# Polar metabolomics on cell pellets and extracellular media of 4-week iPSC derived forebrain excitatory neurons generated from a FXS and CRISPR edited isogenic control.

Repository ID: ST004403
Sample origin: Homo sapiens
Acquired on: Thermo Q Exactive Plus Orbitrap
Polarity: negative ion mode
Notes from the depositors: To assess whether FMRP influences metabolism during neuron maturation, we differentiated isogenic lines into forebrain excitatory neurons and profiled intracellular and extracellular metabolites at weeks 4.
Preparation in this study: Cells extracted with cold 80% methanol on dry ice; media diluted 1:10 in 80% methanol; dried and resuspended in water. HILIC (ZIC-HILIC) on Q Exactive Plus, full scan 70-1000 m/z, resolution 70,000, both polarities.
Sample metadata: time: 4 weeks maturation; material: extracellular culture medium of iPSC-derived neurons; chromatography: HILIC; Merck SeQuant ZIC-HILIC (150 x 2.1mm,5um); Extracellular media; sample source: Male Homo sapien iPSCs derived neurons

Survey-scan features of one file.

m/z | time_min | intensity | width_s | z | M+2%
133.051 | 14.26 | 4.2e6 | 39 | - | -
159.067 | 14.26 | 4.2e6 | 46 | - | -
175.062 | 14.26 | 4.0e6 | 46 | - | -
121.040 | 14.26 | 3.6e6 | 57 | - | -
90.008 | 14.26 | 3.4e6 | 39 | - | -
93.008 | 14.26 | 3.2e6 | 39 | - | -
162.066 | 14.26 | 3.1e6 | 33 | - | -
147.067 | 14.26 | 3.1e6 | 56 | 1 | -
189.078 | 14.26 | 3.0e6 | 33 | - | -
187.062 | 14.26 | 3.0e6 | 34 | - | -
160.051 | 14.26 | 2.7e6 | 33 | - | -
144.056 | 14.26 | 2.2e6 | 34 | - | -
201.078 | 14.26 | 1.8e6 | 33 | - | -
166.061 | 14.26 | 1.6e6 | 39 | - | -
186.078 | 14.31 | 2.8e6 | 46 | - | -
116.024 | 14.31 | 2.1e6 | 33 | - | -
198.078 | 14.31 | 1.7e6 | 46 | - | -
173.082 | 14.31 | 1.6e6 | 46 | - | -
121.051 | 14.33 | 4.4e6 | 52 | 1 | -
161.046 | 14.33 | 2.5e6 | 33 | - | -
172.062 | 14.33 | 2.4e6 | 33 | - | -
173.046 | 14.33 | 2.2e6 | 33 | 1 | -
106.040 | 14.36 | 3.7e7 | 4 | - | -
106.040 | 14.45 | 3.5e7 | 6 | - | -
134.035 | 14.45 | 4.4e6 | 12 | - | -
81.044 | 14.45 | 2.1e6 | 20 | - | -
106.040 | 14.67 | 1.9e7 | 12 | - | -
91.029 | 14.74 | 2.7e6 | 7 | - | -
106.040 | 14.94 | 2.9e7 | 10 | 1 | -
107.035 | 14.94 | 1.3e7 | 10 | - | -
109.040 | 14.94 | 9.7e6 | 16 | 1 | -
83.024 | 14.94 | 7.4e6 | 16 | 1 | -
132.056 | 14.94 | 6.8e6 | 16 | - | -
145.051 | 14.94 | 5.8e6 | 10 | 1 | 6
91.029 | 14.94 | 5.2e6 | 16 | - | -
148.051 | 14.94 | 5.1e6 | 16 | 1 | -
122.035 | 14.94 | 4.8e6 | 10 | 1 | -
131.035 | 14.94 | 4.2e6 | 10 | 1 | -
136.051 | 14.94 | 3.8e6 | 16 | 1 | -
134.035 | 14.94 | 3.5e6 | 10 | 1 | -
163.062 | 14.94 | 3.4e6 | 16 | 1 | 6
92.024 | 14.94 | 3.0e6 | 10 | 1 | -
120.056 | 14.94 | 2.9e6 | 16 | 1 | 4
82.028 | 14.94 | 2.9e6 | 17 | 1 | 10
105.045 | 14.94 | 2.9e6 | 16 | 1 | 58
118.040 | 14.94 | 2.8e6 | 10 | 1 | -
130.040 | 14.94 | 2.7e6 | 10 | 1 | 12
133.051 | 14.94 | 2.7e6 | 16 | 1 | -
121.051 | 14.94 | 2.6e6 | 16 | 1 | -
107.024 | 14.94 | 2.5e6 | 10 | - | -
157.051 | 14.94 | 2.4e6 | 10 | 1 | -
90.008 | 14.94 | 2.3e6 | 7 | - | -
124.051 | 14.94 | 2.2e6 | 16 | - | -
150.066 | 14.94 | 2.2e6 | 16 | 1 | -
175.062 | 14.94 | 2.2e6 | 10 | 1 | -
159.067 | 14.94 | 2.1e6 | 10 | - | -
93.008 | 14.94 | 2.1e6 | 10 | - | -
95.024 | 14.94 | 2.0e6 | 16 | - | -
162.066 | 14.94 | 1.9e6 | 16 | 1 | 13
147.067 | 14.94 | 1.9e6 | 16 | - | -
108.019 | 14.94 | 1.8e6 | 10 | - | -
110.035 | 14.94 | 1.8e6 | 16 | - | -
137.035 | 14.94 | 1.7e6 | 16 | 1 | -
149.046 | 14.94 | 1.6e6 | 16 | - | -
189.078 | 14.94 | 1.6e6 | 10 | 1 | -
119.024 | 14.94 | 1.5e6 | 10 | - | -
160.051 | 14.94 | 1.5e6 | 10 | 1 | -
125.035 | 14.94 | 1.5e6 | 10 | - | -
186.078 | 14.94 | 1.5e6 | 10 | - | -
171.067 | 15.06 | 2.7e6 | 16 | - | -
172.062 | 15.06 | 1.5e6 | 16 | - | -
94.979 | 15.20 | 4.6e6 | 33 | - | -
136.051 | 15.30 | 2.3e6 | 6 | - | -
107.035 | 15.42 | 1.7e7 | 6 | 1 | -
109.040 | 15.42 | 1.2e7 | 12 | 1 | -
83.024 | 15.42 | 9.8e6 | 6 | - | -
145.051 | 15.42 | 8.5e6 | 6 | 1 | 5
132.056 | 15.42 | 7.5e6 | 12 | - | -
122.035 | 15.42 | 6.8e6 | 6 | 1 | -
91.029 | 15.42 | 6.1e6 | 12 | 1 | -
148.051 | 15.42 | 5.5e6 | 6 | 1 | -
131.035 | 15.42 | 5.1e6 | 12 | 1 | 30
134.035 | 15.42 | 4.7e6 | 6 | 1 | 5
136.051 | 15.42 | 4.6e6 | 12 | - | -
118.040 | 15.42 | 3.8e6 | 6 | 1 | -
92.024 | 15.42 | 3.8e6 | 12 | - | -
107.024 | 15.42 | 3.7e6 | 6 | - | -
163.062 | 15.42 | 3.7e6 | 12 | - | -
82.028 | 15.42 | 3.5e6 | 12 | - | -
157.051 | 15.42 | 3.4e6 | 6 | 1 | -
175.062 | 15.42 | 3.3e6 | 6 | - | -
130.040 | 15.42 | 3.3e6 | 6 | 1 | 10
120.056 | 15.42 | 3.2e6 | 12 | 1 | -
105.045 | 15.42 | 3.1e6 | 12 | 1 | 65
133.051 | 15.42 | 3.1e6 | 6 | 1 | -
121.051 | 15.42 | 3.1e6 | 12 | - | -
159.067 | 15.42 | 3.0e6 | 6 | 1 | -
121.040 | 15.42 | 2.8e6 | 12 | - | -
108.019 | 15.42 | 2.7e6 | 6 | - | -
124.051 | 15.42 | 2.6e6 | 12 | - | -
150.066 | 15.42 | 2.6e6 | 6 | - | -
171.067 | 15.42 | 2.5e6 | 12 | - | -
93.008 | 15.42 | 2.5e6 | 6 | - | -
90.008 | 15.42 | 2.4e6 | 12 | - | -
95.024 | 15.42 | 2.3e6 | 12 | - | -
110.035 | 15.42 | 2.2e6 | 12 | - | -
189.078 | 15.42 | 2.2e6 | 6 | - | -
125.035 | 15.42 | 2.1e6 | 6 | - | -
149.046 | 15.42 | 2.1e6 | 6 | - | -
119.024 | 15.42 | 2.1e6 | 6 | - | -
162.066 | 15.42 | 2.0e6 | 12 | 1 | -
137.035 | 15.42 | 2.0e6 | 6 | - | -
160.051 | 15.42 | 2.0e6 | 6 | - | -
147.067 | 15.42 | 2.0e6 | 12 | - | -
186.078 | 15.42 | 1.9e6 | 12 | - | -
173.046 | 15.42 | 1.9e6 | 6 | - | -
146.035 | 15.42 | 1.8e6 | 6 | - | -
161.046 | 15.42 | 1.8e6 | 6 | - | -
187.062 | 15.42 | 1.8e6 | 12 | - | -
202.073 | 15.42 | 1.8e6 | 6 | - | -
164.046 | 15.42 | 1.8e6 | 6 | - | -
111.019 | 15.42 | 1.7e6 | 6 | - | -
152.046 | 15.42 | 1.6e6 | 6 | - | -
150.030 | 15.42 | 1.6e6 | 6 | - | -
94.003 | 15.42 | 1.5e6 | 6 | - | -
177.077 | 15.42 | 1.5e6 | 12 | - | -
172.062 | 15.42 | 1.5e6 | 12 | - | -
116.024 | 15.42 | 1.5e6 | 6 | - | -
94.979 | 15.59 | 4.8e6 | 35 | - | -
106.040 | 15.73 | 2.4e7 | 10 | - | -
187.062 | 15.73 | 1.7e6 | 17 | - | -
106.040 | 15.80 | 2.8e7 | 7 | - | -
91.029 | 15.80 | 5.0e6 | 30 | 1 | 3
159.067 | 15.80 | 2.4e6 | 17 | 1 | -
107.035 | 15.83 | 1.3e7 | 17 | - | -
131.035 | 15.83 | 4.8e6 | 17 | 1 | -
157.051 | 15.83 | 2.5e6 | 17 | - | -
121.051 | 15.83 | 2.5e6 | 17 | - | -
106.040 | 16.02 | 2.2e7 | 12 | - | -
194.905 | 16.24 | 1.9e6 | 36 | - | -
106.040 | 16.26 | 2.7e7 | 9 | - | -
91.029 | 16.26 | 5.2e6 | 10 | - | -
109.040 | 16.28 | 1.1e7 | 33 | - | -
136.051 | 16.28 | 4.6e6 | 30 | - | -
82.028 | 16.28 | 3.8e6 | 22 | - | -
108.019 | 16.28 | 2.6e6 | 19 | - | -
125.035 | 16.28 | 2.0e6 | 19 | - | -
99.019 | 16.28 | 1.8e6 | 50 | - | -
149.046 | 16.28 | 1.8e6 | 32 | - | -
111.019 | 16.28 | 1.6e6 | 17 | - | -
83.024 | 16.31 | 1.0e7 | 19 | 1 | -
106.040 | 16.33 | 3.2e7 | 4 | 1 | -
107.035 | 16.33 | 1.4e7 | 9 | - | -
145.051 | 16.33 | 7.4e6 | 20 | - | -
132.056 | 16.33 | 6.7e6 | 50 | - | -
122.035 | 16.33 | 6.1e6 | 19 | - | -
91.029 | 16.33 | 5.8e6 | 9 | - | -
148.051 | 16.33 | 5.0e6 | 33 | - | -
134.035 | 16.33 | 4.7e6 | 19 | 1 | -
92.024 | 16.33 | 3.9e6 | 19 | 1 | 24
163.062 | 16.33 | 3.6e6 | 33 | - | -
107.024 | 16.33 | 3.1e6 | 19 | - | -
118.040 | 16.33 | 3.1e6 | 20 | 1 | -
121.040 | 16.33 | 2.9e6 | 33 | - | -
130.040 | 16.33 | 2.9e6 | 20 | 1 | -
120.056 | 16.33 | 2.9e6 | 50 | 1 | 5
105.045 | 16.33 | 2.9e6 | 33 | - | -
121.051 | 16.33 | 2.8e6 | 9 | 1 | -
133.051 | 16.33 | 2.8e6 | 33 | 1 | -
175.062 | 16.33 | 2.7e6 | 33 | - | -
90.008 | 16.33 | 2.7e6 | 10 | - | -
93.008 | 16.33 | 2.6e6 | 16 | - | -
95.024 | 16.33 | 2.5e6 | 19 | - | -
150.066 | 16.33 | 2.5e6 | 33 | 1 | -
124.051 | 16.33 | 2.4e6 | 33 | - | -
171.067 | 16.33 | 2.3e6 | 50 | - | -
162.066 | 16.33 | 2.1e6 | 20 | - | -
110.035 | 16.33 | 2.1e6 | 19 | - | -
123.055 | 16.33 | 2.1e6 | 50 | - | -
137.035 | 16.33 | 1.9e6 | 20 | - | -
119.024 | 16.33 | 1.9e6 | 19 | - | -
189.078 | 16.33 | 1.9e6 | 33 | 1 | -
147.067 | 16.33 | 1.9e6 | 33 | - | -
82.040 | 16.33 | 1.9e6 | 33 | - | -
160.051 | 16.33 | 1.8e6 | 20 | - | -
146.035 | 16.33 | 1.8e6 | 17 | - | -
173.046 | 16.33 | 1.7e6 | 19 | - | -
186.078 | 16.33 | 1.6e6 | 33 | 1 | -
164.046 | 16.33 | 1.6e6 | 19 | - | -
161.046 | 16.33 | 1.6e6 | 20 | - | -
150.030 | 16.33 | 1.5e6 | 17 | - | -
